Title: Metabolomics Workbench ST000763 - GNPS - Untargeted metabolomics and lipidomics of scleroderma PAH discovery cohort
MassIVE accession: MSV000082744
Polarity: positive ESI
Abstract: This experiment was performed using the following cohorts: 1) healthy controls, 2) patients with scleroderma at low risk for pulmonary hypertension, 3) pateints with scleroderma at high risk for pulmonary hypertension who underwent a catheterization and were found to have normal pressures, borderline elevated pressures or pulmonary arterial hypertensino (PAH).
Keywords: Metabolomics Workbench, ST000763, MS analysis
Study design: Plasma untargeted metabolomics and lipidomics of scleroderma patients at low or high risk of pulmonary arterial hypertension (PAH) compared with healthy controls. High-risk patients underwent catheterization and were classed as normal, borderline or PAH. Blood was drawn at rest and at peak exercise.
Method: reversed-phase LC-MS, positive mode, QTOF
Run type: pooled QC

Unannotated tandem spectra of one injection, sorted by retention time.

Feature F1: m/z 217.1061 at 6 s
{"mass_to_charge": [217.1023, 200.1468, 175.9855, 158.0103, 157.0155, 155.0701, 115.9640, 100.0777, 98.9991, 98.9755, 97.9884, 54.9946], "y": [91, 4, 5, 22, 37, 3, 4, 4, 4, 100, 5, 8]}

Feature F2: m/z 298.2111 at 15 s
{"mass_to_charge": [256.9524, 256.1530, 256.1182, 239.1317, 211.1491, 197.1183, 197.0832, 196.9094, 155.0740, 136.9198, 127.0813, 102.1239, 88.1091, 84.0774], "y": [54, 26, 15, 19, 19, 56, 17, 100, 22, 44, 27, 55, 19, 22]}

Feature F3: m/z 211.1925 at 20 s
{"mass_to_charge": [193.0791, 169.0942, 169.0555, 165.0438, 151.0735, 127.0463, 126.0640, 105.0292, 88.1092, 85.0376], "y": [3, 7, 2, 2, 4, 3, 4, 2, 100, 2]}

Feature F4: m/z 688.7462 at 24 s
{"mass_to_charge": [688.7513, 590.9150, 590.7949, 588.7988, 512.8727, 508.7783, 492.8268, 332.8936, 310.8478, 296.8710, 294.8719, 292.8754, 234.9167, 114.8931], "y": [67, 24, 100, 20, 21, 23, 46, 20, 36, 25, 48, 43, 21, 20]}

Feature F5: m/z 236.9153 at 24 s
{"mass_to_charge": [138.9327, 136.9353], "y": [100, 49]}

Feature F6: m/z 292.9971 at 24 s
{"mass_to_charge": [292.9983, 136.9397, 112.8961], "y": [28, 14, 100]}

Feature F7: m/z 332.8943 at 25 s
{"mass_to_charge": [332.8951, 234.9174, 136.9404], "y": [31, 79, 100]}

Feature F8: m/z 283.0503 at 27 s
{"mass_to_charge": [283.0495, 267.0000, 265.1750, 255.1203, 223.0838, 209.0694, 196.1415, 163.0229, 162.9875, 138.9846, 119.0483, 114.9621, 102.9695, 91.0660], "y": [100, 1, 1, 1, 2, 1, 1, 1, 1, 1, 1, 2, 1, 1]}

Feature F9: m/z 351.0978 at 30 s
{"mass_to_charge": [351.1009, 333.1661, 307.0228, 269.1381, 269.0823, 269.0327, 269.0026, 268.2289, 253.1434, 253.0615, 249.1408, 217.0252, 136.9391, 127.0880], "y": [100, 1, 1, 1, 3, 3, 6, 1, 4, 1, 1, 5, 4, 5]}

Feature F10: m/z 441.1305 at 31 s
{"mass_to_charge": [441.1350, 381.0879, 381.0672, 378.9404, 377.1895, 377.1676, 359.0741, 343.1252, 283.0569, 202.9748, 59.0666], "y": [100, 3, 1, 1, 2, 1, 2, 1, 7, 1, 2]}

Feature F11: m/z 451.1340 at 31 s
{"mass_to_charge": [451.1335, 433.2538, 416.3158, 415.3055, 398.3128, 391.1231, 390.9885, 390.9500, 389.1465, 369.1641, 267.0801, 218.9455, 160.9097, 136.9435], "y": [100, 2, 2, 4, 1, 3, 2, 1, 3, 3, 4, 2, 2, 2]}

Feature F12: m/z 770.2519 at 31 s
{"mass_to_charge": [453.1682, 428.1541, 427.1440, 426.1426, 425.1362, 409.1647, 384.1890, 384.1599, 384.0838, 384.0633, 383.9783, 383.1792, 383.1512, 200.0376], "y": [8, 2, 5, 31, 100, 16, 4, 2, 20, 3, 17, 2, 6, 4]}

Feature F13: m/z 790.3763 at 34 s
{"mass_to_charge": [790.3815, 404.2068, 387.1808, 281.1012, 267.1228, 121.0641, 105.0705], "y": [23, 56, 100, 2, 7, 3, 5]}

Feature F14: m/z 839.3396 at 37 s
{"mass_to_charge": [839.3430, 453.1688, 425.1373], "y": [14, 100, 28]}

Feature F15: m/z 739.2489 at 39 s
{"mass_to_charge": [739.2509, 454.1737, 453.1677, 437.1892, 425.1363, 353.0802], "y": [6, 29, 27, 2, 100, 5]}

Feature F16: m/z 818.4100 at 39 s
{"mass_to_charge": [818.4122, 453.1666, 432.2369, 415.2117, 404.2077, 387.1782, 281.1427, 267.1263, 135.0858, 119.0860], "y": [28, 4, 58, 100, 12, 22, 9, 3, 3, 11]}

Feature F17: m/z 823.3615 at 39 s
{"mass_to_charge": [823.3690, 453.1678, 437.1954, 409.1657], "y": [29, 8, 100, 23]}

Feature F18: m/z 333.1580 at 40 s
{"mass_to_charge": [316.1263, 150.0630, 149.0593, 106.0377, 105.0337], "y": [30, 98, 100, 7, 12]}

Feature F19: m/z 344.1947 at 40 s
{"mass_to_charge": [344.1962, 327.0785, 327.0074, 309.2433, 291.2336, 286.1448, 285.2036, 251.0009, 233.0360, 201.0526, 174.9901, 98.9852, 85.0296, 59.0626], "y": [33, 100, 43, 11, 9, 26, 11, 17, 7, 8, 18, 20, 16, 25]}

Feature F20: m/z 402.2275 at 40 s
{"mass_to_charge": [402.2283, 319.1447, 88.1133], "y": [49, 3, 100]}

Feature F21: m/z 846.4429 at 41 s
{"mass_to_charge": [846.4437, 432.2383, 415.2119, 397.2020, 281.1390, 135.0812, 119.0862], "y": [30, 52, 100, 2, 6, 2, 10]}

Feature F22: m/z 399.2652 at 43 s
{"mass_to_charge": [382.2022, 381.3146, 363.2902, 339.0826, 338.9655, 312.1586, 299.1625, 256.9617, 227.0706, 199.0746, 169.0616, 141.0709, 112.0752, 88.1130], "y": [8, 5, 4, 7, 28, 100, 15, 11, 28, 21, 12, 4, 6, 64]}

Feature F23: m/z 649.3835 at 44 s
{"mass_to_charge": [649.3843, 631.1623, 616.1718, 589.3340, 589.2518, 589.1660, 589.1353, 569.3339, 453.1659, 338.1044, 337.1181, 337.0985, 299.1384, 235.1803], "y": [35, 4, 8, 7, 4, 4, 4, 3, 11, 4, 4, 6, 6, 100]}

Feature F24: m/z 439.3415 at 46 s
{"mass_to_charge": [421.3385, 421.3236, 403.3335, 385.3208, 385.2913, 381.2309, 380.1858, 379.1969, 379.1792, 318.9992, 279.2289, 239.1443, 214.9559, 161.1342], "y": [59, 50, 89, 100, 25, 37, 50, 37, 50, 45, 32, 30, 75, 32]}

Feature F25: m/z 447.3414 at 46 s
{"mass_to_charge": [430.2247, 429.3644, 429.3362, 411.3268, 411.2546, 401.3431, 401.3040, 387.3330, 369.2384, 364.2023, 327.1859, 273.2253, 255.2158, 133.1003], "y": [49, 15, 100, 73, 30, 18, 18, 14, 18, 21, 17, 100, 39, 17]}

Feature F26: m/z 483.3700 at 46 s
{"mass_to_charge": [483.3752, 466.3620, 465.3589, 448.3508, 447.3442, 430.3439, 423.2310, 415.2124, 412.3357, 402.3451, 401.3308, 388.3336, 292.2318, 200.1501], "y": [81, 65, 45, 100, 48, 86, 9, 16, 74, 25, 14, 14, 10, 10]}

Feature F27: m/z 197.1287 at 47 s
{"mass_to_charge": [197.1270, 169.8966, 155.1170, 155.1020, 155.0893, 155.0790, 151.1211, 141.0961, 136.9382, 113.0726, 113.0466, 113.0345, 109.0987, 88.1185], "y": [100, 5, 16, 7, 7, 18, 2, 6, 19, 8, 18, 28, 2, 3]}

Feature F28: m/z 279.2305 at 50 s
{"mass_to_charge": [279.2299, 219.0896, 219.0546, 219.0177, 205.0873, 201.0452, 173.0491, 159.0324, 158.9963, 149.0228, 121.0279, 98.9766, 88.1136, 54.9881], "y": [10, 15, 24, 8, 3, 30, 2, 62, 75, 34, 2, 100, 4, 2]}

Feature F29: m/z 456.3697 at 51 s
{"mass_to_charge": [456.3675, 439.3393, 421.3305, 403.3188, 393.3393, 385.3126, 379.3248, 375.3232, 367.3015, 357.3069, 321.2452, 287.2390, 279.2302, 88.1125], "y": [45, 77, 100, 71, 6, 40, 7, 35, 9, 8, 7, 7, 7, 13]}

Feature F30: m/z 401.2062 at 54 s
{"mass_to_charge": [401.2061, 384.2550, 341.0917, 300.1449, 296.9551, 272.2408, 258.9673, 89.1165, 88.1125, 59.0628], "y": [100, 3, 9, 2, 3, 1, 1, 6, 19, 59]}

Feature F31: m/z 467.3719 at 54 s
{"mass_to_charge": [467.3660, 450.3301, 449.3557, 431.3560, 413.3690, 413.3428, 403.3631, 403.3470, 395.3363, 389.3420, 371.3280, 333.2815, 331.2599, 277.2171], "y": [100, 9, 49, 84, 11, 44, 13, 25, 14, 18, 21, 11, 11, 9]}

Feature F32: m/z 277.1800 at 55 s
{"mass_to_charge": [277.1830, 221.1148, 217.0985, 217.0408, 203.1101, 203.1004, 194.1286, 165.0504, 163.0773, 161.0981, 158.0129, 157.0168, 133.0575, 98.9762], "y": [62, 20, 16, 26, 15, 8, 7, 10, 11, 29, 16, 100, 11, 72]}

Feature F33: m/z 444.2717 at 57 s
{"mass_to_charge": [444.2659, 427.3268, 427.2990, 426.3579, 409.3248, 391.3135, 390.3430, 383.9656, 363.3160, 315.1784, 281.2379, 102.1283, 88.1111, 59.0617], "y": [50, 11, 38, 11, 18, 25, 25, 15, 25, 12, 17, 100, 10, 11]}

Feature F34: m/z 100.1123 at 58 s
{"mass_to_charge": [100.1145, 83.0871, 58.0701, 58.0662, 55.0577, 53.0417], "y": [97, 96, 11, 4, 100, 3]}

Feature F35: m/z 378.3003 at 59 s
{"mass_to_charge": [361.2177, 329.2357, 295.2188, 295.1711, 279.1386, 257.9717, 257.9581, 256.9644, 255.9765, 217.1780, 102.1282, 102.0964, 84.0830, 60.0834], "y": [15, 19, 15, 24, 13, 39, 31, 66, 12, 9, 100, 13, 16, 12]}

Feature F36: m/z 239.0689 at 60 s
{"mass_to_charge": [197.1545, 197.0903, 180.9819, 169.0920, 163.0698, 155.1146, 155.0583, 154.0871, 152.0588, 128.0364, 127.0483, 105.0325, 95.0836], "y": [18, 100, 14, 11, 41, 21, 11, 26, 21, 5, 33, 17, 8]}

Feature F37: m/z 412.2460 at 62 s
{"mass_to_charge": [412.2479, 395.2935, 377.3052, 359.2921, 359.2571, 341.2791, 325.2245, 262.0455, 261.0492, 100.1141, 92.0590, 83.0889, 59.0575, 55.0574], "y": [100, 6, 15, 26, 2, 18, 5, 6, 5, 81, 3, 18, 2, 3]}

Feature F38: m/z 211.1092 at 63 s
{"mass_to_charge": [192.9767, 183.1125, 169.1008, 169.0886, 152.0643, 127.0802, 127.0584, 123.0311, 105.0335, 98.9843, 95.0908, 80.9781], "y": [18, 18, 38, 34, 5, 10, 99, 15, 9, 100, 4, 8]}

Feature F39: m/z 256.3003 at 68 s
{"mass_to_charge": [256.2998, 85.1025, 71.0877, 60.0837, 58.0681, 57.0732], "y": [100, 2, 3, 10, 2, 5]}

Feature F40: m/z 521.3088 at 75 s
{"mass_to_charge": [519.6924, 503.3330, 444.2614, 338.2772, 185.0773, 184.0741, 125.0005, 105.1115, 104.1083, 86.0983], "y": [2, 43, 2, 4, 28, 100, 6, 4, 16, 4]}

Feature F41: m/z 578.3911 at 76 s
{"mass_to_charge": [578.3922, 520.3396, 502.3302, 184.0737, 104.1079], "y": [13, 100, 6, 13, 2]}

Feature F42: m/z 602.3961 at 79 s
{"mass_to_charge": [602.3929, 544.3395, 526.3315, 184.0737, 104.1077], "y": [11, 100, 6, 10, 3]}

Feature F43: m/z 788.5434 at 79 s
{"mass_to_charge": [788.5455, 542.3204, 256.2996], "y": [24, 5, 100]}

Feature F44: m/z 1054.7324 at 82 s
{"mass_to_charge": [1054.7257, 559.2924, 558.2964, 543.3187, 542.3198, 535.2946, 534.2950, 520.3397, 518.3203, 483.2466], "y": [57, 5, 6, 4, 100, 4, 6, 4, 12, 7]}

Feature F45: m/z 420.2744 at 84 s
{"mass_to_charge": [403.2332, 361.2232, 329.1603, 287.1476, 273.0976, 269.1393, 259.1546, 217.0348, 213.0762, 185.0814, 157.0135, 139.0032, 129.0188, 111.0087], "y": [71, 42, 72, 6, 39, 15, 55, 35, 28, 100, 46, 51, 69, 12]}

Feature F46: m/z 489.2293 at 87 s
{"mass_to_charge": [471.3441, 403.2277, 392.3508, 369.1609, 369.1478, 249.1101, 105.0717], "y": [44, 24, 24, 39, 23, 25, 100]}

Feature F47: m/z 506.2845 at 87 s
{"mass_to_charge": [506.2857, 489.2267, 383.1471, 369.1672, 365.2715, 306.2795, 293.0998, 249.1106, 229.0808, 119.0489, 105.0726, 104.1142, 103.1308, 102.1298], "y": [54, 100, 6, 15, 95, 4, 6, 14, 3, 4, 20, 4, 4, 9]}

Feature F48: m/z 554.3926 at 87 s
{"mass_to_charge": [554.3914, 496.3393, 478.3271, 184.0736], "y": [14, 100, 5, 26]}

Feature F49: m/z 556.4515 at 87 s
{"mass_to_charge": [556.4488, 539.4296, 521.4201, 503.4107, 498.3444, 485.3999, 467.3904, 415.2839, 405.3729, 391.3560, 379.2867, 375.3634, 371.2292, 343.2647], "y": [31, 36, 100, 29, 19, 8, 5, 8, 4, 10, 6, 4, 4, 4]}

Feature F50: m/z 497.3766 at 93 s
{"mass_to_charge": [495.7599, 479.3326, 420.2590, 314.2788, 313.2749, 258.1101, 185.0768, 184.0737, 166.0625, 125.0006, 105.1117, 104.1083, 86.0983], "y": [4, 65, 4, 9, 2, 3, 38, 100, 3, 8, 8, 25, 5]}

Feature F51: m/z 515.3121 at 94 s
{"mass_to_charge": [515.3115, 486.2726, 485.7714, 478.3320, 478.2657, 475.2113, 462.4214, 431.1871, 419.2547, 313.2712, 281.2481, 240.0992, 162.9469, 104.1076], "y": [100, 2, 5, 11, 2, 3, 2, 2, 3, 3, 2, 2, 2, 7]}

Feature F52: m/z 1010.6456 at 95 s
{"mass_to_charge": [1010.6431, 991.6654, 926.5153, 763.4838, 762.9842, 544.3376, 519.3294, 518.3235, 515.3157, 510.3499, 496.3365, 459.2436, 104.1092], "y": [100, 2, 1, 1, 3, 1, 1, 11, 1, 1, 1, 1, 1]}

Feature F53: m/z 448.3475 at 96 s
{"mass_to_charge": [448.3447, 431.2738, 413.1065, 412.3241, 403.2330, 389.2677, 365.2325, 361.2168, 329.1573, 273.0996, 259.1554, 249.1783, 217.0309, 129.0182], "y": [100, 5, 12, 5, 15, 56, 6, 6, 14, 4, 5, 3, 4, 4]}

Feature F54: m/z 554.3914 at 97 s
{"mass_to_charge": [554.3932, 496.3400, 478.3290, 184.0735, 104.1080], "y": [12, 100, 8, 13, 3]}

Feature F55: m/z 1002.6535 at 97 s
{"mass_to_charge": [1002.6530, 999.4556, 992.6733, 991.6644, 754.9936, 534.2947, 519.3247, 518.3206, 510.3521, 497.3429, 496.3399, 478.3250, 459.2467, 104.1085], "y": [100, 1, 2, 23, 1, 4, 1, 6, 1, 1, 8, 1, 1, 1]}

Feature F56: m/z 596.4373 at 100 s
{"mass_to_charge": [596.4417, 578.4826, 578.3634, 536.2892, 534.2861, 523.3594, 522.3635, 497.3421, 496.3401, 478.3323, 478.2625, 185.0746, 184.0726, 104.1091], "y": [27, 12, 6, 9, 52, 15, 6, 43, 100, 9, 16, 6, 44, 13]}

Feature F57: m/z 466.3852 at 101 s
{"mass_to_charge": [466.3862, 449.3630, 431.3515, 413.3406, 403.3559, 395.3254, 389.3423, 387.3269, 333.2775, 301.2527, 279.2299, 225.1735, 224.1718, 163.1470], "y": [83, 100, 94, 91, 21, 14, 33, 5, 8, 6, 9, 6, 11, 7]}

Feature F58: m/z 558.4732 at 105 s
{"mass_to_charge": [558.4691, 541.4461, 523.4342, 505.4254, 487.4173, 317.2686, 299.2585, 281.2466, 263.2377, 245.2264, 225.1833, 207.1748, 189.1628, 133.1016], "y": [51, 44, 46, 16, 5, 58, 21, 100, 17, 12, 10, 15, 12, 3]}

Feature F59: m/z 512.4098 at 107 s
{"mass_to_charge": [512.4147, 495.4015, 494.3524, 477.3921, 459.3817, 441.3743, 431.3897, 393.3730, 327.2014, 186.0784, 185.0766, 184.0734, 133.0854, 125.0003], "y": [70, 73, 17, 39, 24, 21, 8, 8, 19, 33, 47, 100, 8, 5]}

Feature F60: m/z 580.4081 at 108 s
{"mass_to_charge": [580.4057, 522.3560, 504.3464, 184.0734, 104.1079], "y": [25, 100, 6, 12, 2]}
